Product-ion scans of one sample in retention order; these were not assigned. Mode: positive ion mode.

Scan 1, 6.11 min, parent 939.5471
mass/charge | Relative
629.2249 | 100
556.1957 | 99
630.2272 | 57
557.1982 | 57
661.2509 | 32
497.1814 | 24
631.2261 | 19
662.2537 | 18
558.1959 | 18
569.2037 | 10

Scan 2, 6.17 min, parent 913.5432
mass/charge | Relative
517.2211 | 100
518.2269 | 75
591.2593 | 51
473.2314 | 44
495.2399 | 41
635.2467 | 37
913.5416 | 28
592.2621 | 22
519.2321 | 21
459.2156 | 18

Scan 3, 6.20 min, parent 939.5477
mass/charge | Relative
556.1960 | 100
629.2252 | 88
557.1984 | 52
630.2279 | 51
661.2518 | 28
497.1817 | 19
631.2263 | 17
662.2542 | 15
558.1969 | 15
569.2049 | 10

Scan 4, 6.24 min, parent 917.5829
mass/charge | Relative
639.2825 | 100
579.2610 | 85
503.2441 | 76
565.2450 | 72
581.2391 | 46
552.2715 | 45
580.2653 | 44
917.5781 | 42
640.2855 | 36
599.2486 | 30

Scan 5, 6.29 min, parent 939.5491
mass/charge | Relative
556.1954 | 100
629.2247 | 97
630.2270 | 59
557.1981 | 57
661.2508 | 31
497.1813 | 21
631.2248 | 19
662.2534 | 19
558.1972 | 17
569.2034 | 10

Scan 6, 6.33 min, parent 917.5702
mass/charge | Relative
639.2816 | 100
579.2602 | 84
503.2433 | 84
565.2441 | 80
917.5764 | 52
580.2650 | 49
640.2856 | 44
566.2482 | 33
552.2730 | 30
504.2473 | 29

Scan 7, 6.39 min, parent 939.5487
mass/charge | Relative
556.1954 | 100
629.2245 | 84
557.1974 | 56
630.2271 | 50
661.2506 | 26
601.2305 | 19
602.2324 | 18
497.1817 | 18
558.1959 | 17
631.2262 | 16

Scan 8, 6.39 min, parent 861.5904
mass/charge | Relative
583.2918 | 100
861.5876 | 80
584.2936 | 35
582.2838 | 31
463.2141 | 31
536.2383 | 30
535.2331 | 30
475.2221 | 18
551.2674 | 16
567.2714 | 13

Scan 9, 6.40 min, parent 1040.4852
mass/charge | Relative
593.2756 | 100
594.2795 | 68
533.2545 | 48
534.2578 | 28
592.2673 | 22
872.5791 | 20
871.5704 | 17
595.2803 | 12
873.5969 | 8
459.2245 | 7

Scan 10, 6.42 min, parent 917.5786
mass/charge | Relative
639.2815 | 100
503.2440 | 92
579.2603 | 92
565.2446 | 89
580.2646 | 49
640.2851 | 47
917.5773 | 41
504.2479 | 35
465.2278 | 35
552.2726 | 34

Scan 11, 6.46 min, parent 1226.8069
mass/charge | Relative
259.1690 | 100
260.1723 | 17
203.1065 | 16
219.1744 | 9

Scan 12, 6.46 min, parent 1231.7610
mass/charge | Relative
219.1747 | 100
1198.7606 | 49
369.2031 | 42
260.1772 | 40
1199.7869 | 37
259.1738 | 34
1231.7777 | 29
994.6199 | 23
937.5751 | 12
301.1797 | 12

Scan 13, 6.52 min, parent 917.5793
mass/charge | Relative
579.2604 | 100
565.2448 | 99
639.2817 | 87
503.2442 | 85
580.2650 | 53
566.2478 | 40
640.2849 | 39
504.2475 | 35
552.2730 | 35
917.5775 | 35

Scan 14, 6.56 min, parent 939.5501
mass/charge | Relative
556.1956 | 100
629.2250 | 100
557.1981 | 54
630.2277 | 53
661.2507 | 29
497.1811 | 24
631.2255 | 20
558.1968 | 16
662.2537 | 15
498.1830 | 10

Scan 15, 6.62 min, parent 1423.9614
mass/charge | Relative
539.2416 | 100
540.2443 | 30
893.5552 | 20
553.3891 | 17
894.5566 | 13
299.0607 | 12
313.1806 | 11
239.0954 | 11
91.0575 | 8
225.0428 | 7

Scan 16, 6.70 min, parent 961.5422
mass/charge | Relative
539.2416 | 100
540.2449 | 41
561.2231 | 17
893.5542 | 13
894.5594 | 12
615.2603 | 7
562.2262 | 7
619.2300 | 6
560.2264 | 5
541.2554 | 4

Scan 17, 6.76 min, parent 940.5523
mass/charge | Relative
556.1959 | 100
557.1981 | 95
629.2262 | 69
630.2288 | 69
558.1967 | 54
631.2265 | 39
662.2535 | 22
661.2508 | 19
497.1801 | 18
498.1841 | 17

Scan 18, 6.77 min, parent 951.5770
mass/charge | Relative
597.2355 | 100
538.2213 | 81
951.5843 | 67
539.2240 | 62
598.2404 | 59
613.2778 | 26
643.2426 | 18
672.2909 | 13
919.5760 | 13
623.2599 | 13

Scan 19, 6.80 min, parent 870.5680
mass/charge | Relative
533.2545 | 100
593.2755 | 92
592.2678 | 30
534.2574 | 24
594.2787 | 21
459.2172 | 12
460.2239 | 10
461.2318 | 8
519.2382 | 4

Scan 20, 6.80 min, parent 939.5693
mass/charge | Relative
556.1957 | 100
629.2260 | 86
557.1977 | 54
630.2283 | 51
661.2519 | 21
497.1817 | 20
683.3616 | 16
558.1968 | 16
662.2537 | 14
631.2262 | 13

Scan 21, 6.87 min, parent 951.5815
mass/charge | Relative
597.2339 | 100
538.2218 | 53
951.5777 | 48
539.2275 | 48
598.2373 | 44
553.2552 | 25
673.2914 | 24
563.2346 | 13
613.2719 | 13
580.2408 | 13

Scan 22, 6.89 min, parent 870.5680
mass/charge | Relative
593.2758 | 100
533.2547 | 89
592.2681 | 36
594.2792 | 23
534.2576 | 21
459.2175 | 9
460.2242 | 7
461.2318 | 5

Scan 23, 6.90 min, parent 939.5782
mass/charge | Relative
629.2260 | 100
556.1957 | 99
557.1979 | 56
630.2288 | 53
661.2554 | 28
683.3605 | 22
497.1819 | 18
631.2264 | 17
558.1977 | 16
662.2562 | 11

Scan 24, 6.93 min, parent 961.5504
mass/charge | Relative
539.2417 | 100
540.2448 | 35
561.2238 | 14
894.5578 | 11
893.5550 | 10
562.2306 | 6
341.3051 | 5
615.2554 | 5
337.2750 | 5

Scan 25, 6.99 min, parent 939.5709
mass/charge | Relative
556.1960 | 100
629.2261 | 93
557.1980 | 52
630.2281 | 51
497.1819 | 22
661.2506 | 18
631.2260 | 15
558.1973 | 14
498.1843 | 12
662.2542 | 12

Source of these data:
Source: Zea mays
Acquired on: Q-Exactive
Preparation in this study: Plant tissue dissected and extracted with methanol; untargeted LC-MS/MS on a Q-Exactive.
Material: corn plant tissue
Extract: methanol
Treatment: untreated control
Study: Corn-Bacillus Interaction V
